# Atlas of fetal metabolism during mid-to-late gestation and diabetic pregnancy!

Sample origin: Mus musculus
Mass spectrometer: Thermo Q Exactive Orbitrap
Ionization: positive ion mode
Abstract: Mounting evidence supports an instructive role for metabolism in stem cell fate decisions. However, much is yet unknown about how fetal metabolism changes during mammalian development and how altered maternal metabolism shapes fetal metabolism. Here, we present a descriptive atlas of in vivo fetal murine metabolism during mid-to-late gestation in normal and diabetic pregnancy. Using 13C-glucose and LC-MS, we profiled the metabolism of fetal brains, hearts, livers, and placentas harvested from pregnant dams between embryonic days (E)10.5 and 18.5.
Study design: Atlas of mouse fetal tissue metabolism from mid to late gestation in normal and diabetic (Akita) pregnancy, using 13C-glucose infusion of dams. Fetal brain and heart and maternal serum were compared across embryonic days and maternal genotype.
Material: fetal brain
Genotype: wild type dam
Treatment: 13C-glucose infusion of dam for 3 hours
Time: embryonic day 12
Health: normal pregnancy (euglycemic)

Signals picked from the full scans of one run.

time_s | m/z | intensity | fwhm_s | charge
338 | 273.047 | 3.6e4 | 22 | -
338 | 170.067 | 3.2e4 | 19 | -
338 | 255.119 | 3.2e4 | 13 | -
338 | 245.076 | 3.1e4 | 22 | -
338 | 368.216 | 3.0e4 | 19 | -
338 | 154.049 | 2.2e4 | 19 | -
338 | 186.148 | 1.5e4 | 19 | -
338 | 283.031 | 1.3e4 | 13 | -
341 | 212.014 | 1.2e5 | 44 | -
341 | 216.122 | 8.8e4 | 25 | -
341 | 166.072 | 8.7e4 | 32 | -
341 | 235.091 | 6.5e4 | 25 | -
341 | 244.128 | 6.5e4 | 28 | -
341 | 174.038 | 6.4e4 | 28 | -
341 | 147.076 | 5.8e4 | 66 | -
341 | 203.102 | 5.2e4 | 47 | -
341 | 196.080 | 2.4e4 | 50 | -
341 | 478.144 | 2.3e4 | 19 | -
341 | 193.133 | 2.3e4 | 50 | -
341 | 252.118 | 2.3e4 | 16 | -
341 | 103.050 | 2.0e4 | 16 | -
344 | 185.164 | 2.2e5 | 35 | 1
344 | 786.161 | 6.1e4 | 22 | 1
344 | 316.114 | 5.2e4 | 19 | -
344 | 208.081 | 4.7e4 | 19 | -
344 | 192.122 | 2.9e4 | 28 | -
347 | 115.050 | 1.8e5 | 25 | -
347 | 267.119 | 1.4e5 | 22 | -
347 | 203.138 | 1.4e5 | 25 | -
347 | 199.180 | 1.2e5 | 47 | -
347 | 350.154 | 6.3e4 | 19 | -
347 | 245.148 | 5.9e4 | 22 | -
347 | 190.049 | 3.6e4 | 53 | -
350 | 309.146 | 1.1e5 | 34 | -
350 | 90.055 | 4.6e4 | 28 | -
350 | 445.162 | 4.1e4 | 31 | -
350 | 171.089 | 3.5e4 | 28 | -
350 | 191.129 | 3.0e4 | 22 | -
350 | 171.137 | 2.5e4 | 28 | -
350 | 245.106 | 2.3e4 | 22 | -
353 | 248.123 | 2.4e5 | 22 | 1
353 | 354.200 | 1.7e5 | 31 | 1
353 | 286.175 | 1.4e5 | 31 | -
353 | 149.023 | 1.2e5 | 304 | -
353 | 498.278 | 6.5e4 | 25 | -
353 | 231.096 | 4.1e4 | 16 | -
353 | 731.235 | 4.0e4 | 19 | -
353 | 254.068 | 3.9e4 | 12 | -
353 | 237.195 | 3.6e4 | 69 | -
353 | 316.042 | 3.3e4 | 16 | -
353 | 256.047 | 3.2e4 | 22 | -
353 | 232.130 | 3.1e4 | 13 | -
353 | 231.039 | 3.0e4 | 12 | -
353 | 217.117 | 2.8e4 | 16 | -
356 | 165.054 | 2.6e5 | 28 | -
356 | 120.084 | 2.5e5 | 22 | -
356 | 250.050 | 2.0e5 | 47 | -
356 | 387.141 | 1.8e5 | 19 | -
356 | 253.115 | 9.4e4 | 19 | -
356 | 279.100 | 9.0e4 | 22 | -
356 | 147.043 | 6.4e4 | 22 | -
356 | 119.049 | 5.7e4 | 19 | -
356 | 297.143 | 5.6e4 | 22 | -
356 | 371.111 | 5.6e4 | 19 | -
356 | 234.143 | 5.5e4 | 12 | -
356 | 409.123 | 5.4e4 | 13 | -
356 | 420.317 | 5.3e4 | 287 | -
356 | 294.060 | 5.0e4 | 16 | -
356 | 343.232 | 4.7e4 | 16 | -
356 | 211.105 | 4.6e4 | 12 | -
356 | 393.167 | 3.4e4 | 16 | -
356 | 260.196 | 2.9e4 | 22 | -
356 | 245.123 | 2.5e4 | 16 | -
356 | 230.121 | 2.3e4 | 28 | -
356 | 70.072 | 2.0e4 | 16 | -
360 | 116.090 | 2.8e5 | 19 | -
360 | 117.059 | 1.3e5 | 31 | -
360 | 215.175 | 9.5e4 | 22 | -
360 | 157.097 | 8.7e4 | 34 | -
360 | 154.026 | 7.5e4 | 25 | -
360 | 284.097 | 7.1e4 | 25 | -
360 | 204.062 | 6.8e4 | 16 | -
360 | 226.044 | 5.7e4 | 25 | -
360 | 231.171 | 4.7e4 | 16 | -
360 | 313.151 | 4.6e4 | 19 | -
360 | 229.190 | 4.3e4 | 19 | -
363 | 161.091 | 2.7e5 | 22 | -
363 | 549.220 | 2.5e5 | 28 | 1
363 | 254.122 | 9.7e4 | 31 | -
363 | 219.133 | 8.2e4 | 31 | -
363 | 204.008 | 6.7e4 | 13 | -
366 | 188.034 | 2.0e5 | 19 | -
366 | 281.115 | 6.5e4 | 13 | -
366 | 552.229 | 5.3e4 | 28 | -
366 | 116.138 | 3.7e4 | 25 | -
369 | 160.108 | 2.4e5 | 12 | -
369 | 160.186 | 2.1e5 | 28 | -
369 | 122.116 | 8.5e4 | 28 | -
369 | 201.122 | 7.7e4 | 28 | -
369 | 160.104 | 6.6e4 | 28 | -
